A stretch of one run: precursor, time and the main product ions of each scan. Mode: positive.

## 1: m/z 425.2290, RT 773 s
119.0366 999
291.1064 196
275.0947 191
215.0356 182
132.9982 126
161.0683 114
141.0078 69
187.0420 63
233.0598 57
151.0015 53

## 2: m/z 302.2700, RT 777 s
102.0315 999
120.0134 467
284.2269 315
116.0444 168
246.1003 90
242.1908 73
266.2183 60
245.0001 43
73.0645 42
256.2059 36

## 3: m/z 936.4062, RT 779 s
919.5724 999
676.6564 705
918.5801 512
654.5695 210
900.5636 182
675.6482 144
357.2524 137
367.4141 118
901.4937 118
283.0679 111

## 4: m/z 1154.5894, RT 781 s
577.2443 999
578.1871 913
1122.9735 186
708.3953 170
938.7568 168
745.4257 163
335.1925 144
1119.1963 136
1120.0939 136
1137.9846 135

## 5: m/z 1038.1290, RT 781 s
261.0888 999
233.0245 687
197.0694 367
185.0582 360
800.1459 349
864.1079 177
141.0685 152
736.1821 124
337.1210 89
168.0556 60

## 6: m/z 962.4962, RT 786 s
777.3992 999
493.2687 762
945.4940 274
209.0862 64
944.6493 44
737.1636 21
494.2569 21
519.6097 12
778.5137 12
325.2848 11

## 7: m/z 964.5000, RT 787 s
779.4349 999
947.5646 583
494.3279 487
778.7055 416
495.2714 338
493.2491 318
946.4573 240
929.5229 130
908.4296 77
777.7838 77

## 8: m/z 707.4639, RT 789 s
690.4738 999
647.4447 919
184.0053 136
689.5895 65
185.0420 27
677.2655 21
691.6719 14

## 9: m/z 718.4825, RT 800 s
184.0118 999
577.5582 514
701.5007 278
700.3623 137
658.5239 72
683.3336 51
184.8222 36
533.4713 34
620.5877 32
687.8865 28

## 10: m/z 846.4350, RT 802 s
661.6285 999
829.4737 159
828.5171 116
811.5354 107
660.6636 69
564.3973 52
786.4884 46
810.5453 42
755.4714 36
731.6229 32

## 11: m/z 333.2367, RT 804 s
315.1952 999
233.1240 877
263.1249 536
303.1927 213
287.1714 194
277.1140 173
305.1891 168
127.0098 121
314.2508 108
297.1834 97

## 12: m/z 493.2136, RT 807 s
471.8240 999
476.1968 948
475.3553 750
430.7540 217
325.2149 214
209.0710 211
184.0027 206
477.0018 199
134.9904 172
457.2486 162

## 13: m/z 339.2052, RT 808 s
283.1380 999
295.1695 193
321.1935 174
239.1091 135
277.1772 82
303.2144 66
269.1148 52
279.1422 47
253.1261 30
265.1532 25

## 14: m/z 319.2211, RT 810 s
249.1083 999
221.1270 180
301.1536 163
291.2073 127
263.0923 43
273.1695 37
237.1215 21
249.9280 18
151.0306 13
225.1069 12

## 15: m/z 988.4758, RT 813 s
971.5980 999
493.3149 745
519.2623 691
928.7159 607
803.4182 576
970.5115 132
737.3837 110
569.3897 58
777.5334 47
235.1570 40

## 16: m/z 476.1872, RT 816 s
371.2001 999
459.2540 812
458.2602 526
353.1961 390
367.2221 368
430.2542 311
420.2017 303
119.0288 222
417.2252 165
405.3110 125

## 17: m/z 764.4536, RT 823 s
729.4439 999
271.0231 488
747.4805 313
156.9654 227
704.4815 141
385.0127 131
623.5217 98
728.8165 95
499.1519 64
687.3950 39

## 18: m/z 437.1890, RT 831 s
428.1600 999
419.2705 928
428.8241 325
420.3010 247
367.2021 186
401.2078 185
381.1678 170
333.2244 164
377.2025 145
402.3090 116

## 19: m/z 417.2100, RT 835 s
119.0845 999
120.0878 601
270.2762 538
173.0794 327
121.0912 179
271.2804 152
233.1587 56
196.0441 56
302.1331 55
337.6794 52

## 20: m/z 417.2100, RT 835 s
119.0547 999
120.0509 659
297.0823 273
296.1000 188
121.0356 186
399.2285 175
126.9782 72
279.0714 68
295.0745 58
270.2318 55

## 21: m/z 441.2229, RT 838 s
119.0479 999
321.1041 534
423.2568 284
243.0668 171
367.1917 155
381.2057 151
424.2696 99
397.2108 91
145.0468 79
133.0000 72

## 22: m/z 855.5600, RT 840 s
795.5455 999
838.5460 863
837.5895 787
794.6018 380
796.1505 47
793.5903 42
291.1899 17
839.7112 13
335.1916 12
353.2376 10

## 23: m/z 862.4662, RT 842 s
827.4593 999
844.5117 117
845.4308 111
677.6589 101
775.6330 67
726.4893 39
826.5950 33
651.5923 32
207.9239 20
802.5057 20

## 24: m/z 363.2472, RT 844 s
303.2228 999
293.1519 264
331.2245 150
345.2106 99
263.1345 82
233.1384 43
307.1104 34
363.2489 29
333.2138 23
195.0976 17

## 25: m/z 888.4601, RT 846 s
493.2208 999
777.3881 715
703.3909 406
737.2921 314
871.4668 112
419.1961 92
569.2664 83
283.0004 45
870.7121 35
628.5494 33

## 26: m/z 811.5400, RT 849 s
794.5285 999
751.5413 812
793.6200 627
750.6332 165
795.2610 50
752.2142 36
749.5836 28
291.2073 18
184.0361 14
335.2483 14

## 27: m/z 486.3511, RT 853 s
399.2473 999
469.2704 335
468.3123 295
386.2197 197
450.3401 183
477.5710 131
387.2220 118
385.1982 84
304.2175 75
413.2550 75

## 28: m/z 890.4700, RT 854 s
779.4254 999
494.2656 888
705.3978 591
495.3099 545
739.3854 464
493.2621 457
873.4683 434
855.4596 338
778.4552 321
872.4365 237

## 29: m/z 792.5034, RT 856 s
749.4913 999
651.5372 198
607.5475 152
183.9629 47
705.4273 30
606.5688 30
605.6206 22
750.3729 14
774.4489 13
775.4168 13

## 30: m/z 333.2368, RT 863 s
263.1384 999
333.2410 512
315.2183 378
303.2058 119
233.1119 96
305.2053 59
314.3085 53
287.2780 52
277.1764 50
249.1169 44

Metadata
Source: Homo sapiens
Mass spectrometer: LTQ Orbitrap Velos
Preparation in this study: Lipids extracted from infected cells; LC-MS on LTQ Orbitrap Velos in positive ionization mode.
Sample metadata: method: lipidomics, positive ionization, LTQ Orbitrap Velos; treatment: icSARS-CoV delta ORF6 mutant infection; time: 48 h post-infection; material: cells; dose: MOI 5; strain: 2B4
Title: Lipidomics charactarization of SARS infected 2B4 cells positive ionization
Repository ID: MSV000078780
